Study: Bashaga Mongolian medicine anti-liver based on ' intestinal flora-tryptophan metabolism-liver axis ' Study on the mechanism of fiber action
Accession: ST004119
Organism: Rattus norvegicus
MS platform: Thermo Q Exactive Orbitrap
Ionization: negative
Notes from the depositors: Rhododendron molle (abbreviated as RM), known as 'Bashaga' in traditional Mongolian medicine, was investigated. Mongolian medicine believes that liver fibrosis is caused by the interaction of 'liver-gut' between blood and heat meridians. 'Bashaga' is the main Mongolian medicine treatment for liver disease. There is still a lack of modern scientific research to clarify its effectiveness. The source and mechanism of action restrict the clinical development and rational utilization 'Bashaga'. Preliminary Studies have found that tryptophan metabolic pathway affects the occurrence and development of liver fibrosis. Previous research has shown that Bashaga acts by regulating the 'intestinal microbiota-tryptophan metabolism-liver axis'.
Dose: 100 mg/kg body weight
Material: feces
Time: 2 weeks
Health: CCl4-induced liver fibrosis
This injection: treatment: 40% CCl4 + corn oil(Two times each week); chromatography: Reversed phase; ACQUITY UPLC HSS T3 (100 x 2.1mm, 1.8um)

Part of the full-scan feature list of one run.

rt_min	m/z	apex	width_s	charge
12.33	327.1899	2.3e4	17	-
12.37	383.1894	9.2e4	15	-
12.40	614.9520	9.5e4	21	-
12.40	117.0190	4.2e4	11	-
12.40	360.7143	3.5e4	28	-
12.40	136.9689	3.5e4	9	-
12.40	596.9633	3.4e4	17	-
12.40	225.1491	3.1e4	28	-
12.44	575.4638	2.0e5	11	1
12.44	521.2572	1.2e5	15	1
12.44	146.9587	8.1e4	19	-
12.44	211.8819	6.7e4	21	-
12.44	479.2831	6.6e4	49	-
12.44	243.9116	6.4e4	9	-
12.44	558.4732	5.6e4	9	-
12.44	362.7141	4.9e4	30	-
12.44	507.4410	4.4e4	9	-
12.44	890.8540	3.9e4	11	-
12.44	498.2971	3.7e4	24	-
12.44	266.0434	3.4e4	24	-
12.47	815.7899	3.1e4	22	-
12.47	180.8895	2.8e4	34	-
12.55	560.9212	7.0e4	9	-
12.55	560.8581	5.8e4	34	-
12.55	115.0023	4.3e4	11	-
12.55	258.9430	3.7e4	45	-
12.55	748.5197	3.6e4	17	-
12.55	480.2869	3.5e4	28	-
12.55	145.0144	3.4e4	17	-
12.55	411.1650	2.9e4	26	-
12.58	366.9396	2.5e5	19	-
12.58	558.9242	1.5e5	19	-
12.58	121.9982	1.4e5	21	-
12.58	368.9368	1.1e5	17	-
12.58	171.0302	8.9e4	41	-
12.58	200.9538	6.4e4	15	-
12.58	211.0254	5.8e4	19	-
12.58	249.9194	5.8e4	17	-
12.58	303.8834	4.9e4	26	-
12.58	186.0300	4.8e4	17	-
12.58	169.9986	4.6e4	26	-
12.58	323.9793	3.3e4	15	-
12.58	163.9073	3.2e4	19	-
12.58	232.9400	3.2e4	19	-
12.62	187.0252	1.1e5	37	-
12.62	475.8809	9.0e4	32	-
12.62	192.9337	8.6e4	28	-
12.62	118.0033	7.6e4	28	-
12.62	109.9982	5.6e4	17	-
12.62	190.9372	5.2e4	15	-
12.62	178.0248	4.3e4	30	-
12.62	236.9788	4.3e4	19	-
12.62	195.0300	3.1e4	26	-
12.65	132.0190	1.1e5	41	-
12.65	505.2628	1.0e5	15	-
12.65	197.0096	6.5e4	26	-
12.65	148.0141	5.2e4	9	-
12.65	131.0350	5.1e4	19	-
12.65	657.8283	3.7e4	15	-
12.65	147.0188	3.3e4	17	-
12.65	680.3540	3.2e4	22	-
12.69	395.1890	2.5e5	9	1
12.69	382.2206	1.4e5	11	-
12.69	479.1540	1.3e5	9	-
12.69	115.9243	1.3e5	26	-
12.69	199.0253	1.1e5	36	-
12.69	397.1682	9.7e4	9	-
12.69	121.0030	9.7e4	39	-
12.69	150.9904	7.8e4	21	-
12.69	164.0091	7.3e4	32	-
12.69	118.9255	6.7e4	26	-
12.69	139.9281	4.9e4	24	-
12.72	525.3248	1.4e5	17	1
12.72	589.4790	1.4e5	11	-
12.72	194.0100	5.8e4	19	-
12.72	155.0352	4.5e4	15	-
12.72	610.3014	4.1e4	9	-
12.72	149.9854	4.0e4	13	-
12.72	154.0399	3.8e4	26	-
12.76	397.3319	1.7e5	11	-
12.76	784.2954	3.7e4	13	-
12.76	149.9756	3.7e4	26	-
12.80	423.3476	1.7e5	11	-
12.83	580.9888	1.4e5	13	-
12.83	582.9860	8.7e4	9	-
12.87	184.9139	7.1e4	11	-
